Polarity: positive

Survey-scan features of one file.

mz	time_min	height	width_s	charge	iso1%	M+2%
311.995	0.31	5.8e4	26	-	-	-
235.180	0.41	1.4e5	18	1	21	-
378.035	0.57	4.6e4	35	-	-	-
311.995	0.65	6.4e4	18	1	20	-
376.038	0.65	5.1e4	24	-	-	-
235.180	1.06	1.5e5	43	1	20	-
376.038	1.06	4.9e4	21	-	-	-
378.035	1.06	4.3e4	18	1	16	33
311.995	1.22	5.9e4	31	-	-	-
308.002	1.38	2.2e5	8	1	1	-
235.180	1.38	1.4e5	23	1	20	-
378.035	1.38	4.6e4	23	1	14	26
376.038	1.50	5.5e4	25	-	-	-
609.269	1.60	4.3e4	62	-	-	-
235.180	1.75	1.3e5	18	-	-	-
376.038	1.90	4.6e4	10	1	14	71
311.995	2.01	5.4e4	23	-	-	-
235.180	2.27	1.4e5	8	1	21	-
376.038	2.35	6.0e4	44	-	-	-
309.997	2.38	2.2e5	133	1	16	30
235.180	2.38	1.6e5	27	1	18	-
609.269	2.38	4.8e4	52	-	-	-
378.035	2.69	4.8e4	9	-	-	-
311.995	2.72	7.6e4	16	1	18	-
311.001	2.72	3.7e4	26	-	-	-
376.039	2.78	4.3e4	13	-	-	-
378.035	2.81	3.8e4	8	-	-	-
311.994	2.97	4.2e4	7	-	-	-
311.001	3.03	3.8e4	9	-	-	-
235.180	3.35	1.8e5	15	1	12	-
309.997	3.37	2.7e5	93	1	14	29
376.038	3.37	6.4e4	32	1	15	82
309.004	3.37	4.0e4	46	-	-	-
609.269	3.37	4.0e4	48	-	-	-
235.180	3.54	1.2e5	8	-	-	-
235.180	3.68	1.5e5	10	1	15	-
311.995	3.68	5.4e4	21	-	-	-
376.038	3.68	4.9e4	8	-	-	-
235.180	3.84	1.6e5	10	1	21	-
376.038	3.84	5.5e4	17	-	-	-
